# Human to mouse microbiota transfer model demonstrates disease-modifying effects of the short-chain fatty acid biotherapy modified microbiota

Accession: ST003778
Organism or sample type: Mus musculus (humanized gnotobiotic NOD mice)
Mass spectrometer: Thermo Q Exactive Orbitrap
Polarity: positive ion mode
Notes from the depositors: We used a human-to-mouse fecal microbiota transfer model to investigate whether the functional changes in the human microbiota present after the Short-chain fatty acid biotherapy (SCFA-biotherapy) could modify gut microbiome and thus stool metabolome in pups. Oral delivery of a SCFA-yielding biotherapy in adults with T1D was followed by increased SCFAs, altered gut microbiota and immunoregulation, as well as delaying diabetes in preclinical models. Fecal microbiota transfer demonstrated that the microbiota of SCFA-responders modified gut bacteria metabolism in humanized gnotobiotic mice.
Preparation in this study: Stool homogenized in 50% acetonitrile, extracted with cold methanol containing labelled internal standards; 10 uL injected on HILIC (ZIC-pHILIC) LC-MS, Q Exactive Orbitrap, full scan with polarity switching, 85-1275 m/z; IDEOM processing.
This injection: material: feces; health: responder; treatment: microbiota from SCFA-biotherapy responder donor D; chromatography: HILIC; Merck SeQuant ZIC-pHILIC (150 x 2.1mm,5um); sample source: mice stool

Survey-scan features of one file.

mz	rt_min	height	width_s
316.199	20.50	1.4e6	7
92.042	20.50	1.2e6	9
305.150	20.51	1.5e6	16
329.170	20.51	1.2e6	12
179.118	20.53	2.7e6	62
356.182	20.53	2.1e6	24
242.150	20.53	1.8e6	19
151.662	20.53	1.3e6	6
351.251	20.53	1.3e6	41
149.108	20.54	2.3e6	38
327.192	20.56	2.7e6	16
240.144	20.56	2.2e6	18
202.192	20.56	2.2e6	234
124.041	20.56	1.3e6	16
348.192	20.56	1.1e6	8
153.103	20.57	3.2e6	24
437.204	20.57	2.6e6	13
384.212	20.57	2.1e6	34
251.139	20.57	1.8e6	19
151.672	20.61	2.0e6	6
217.155	20.61	1.7e6	13
326.171	20.61	1.1e6	18
383.229	20.62	3.8e6	11
293.161	20.62	2.4e6	18
451.256	20.62	2.3e6	15
191.139	20.62	1.7e6	18
366.203	20.62	1.2e6	16
338.208	20.62	1.2e6	9
315.155	20.64	2.6e6	76
219.171	20.64	1.6e6	20
364.187	20.64	1.5e6	28
228.134	20.65	1.6e6	20
303.175	20.65	1.5e6	13
368.238	20.65	1.5e6	12
272.173	20.65	1.3e6	15
274.140	20.65	1.0e6	10
377.219	20.67	4.9e6	13
332.169	20.67	2.3e6	19
316.187	20.68	2.3e6	15
281.150	20.68	1.9e6	30
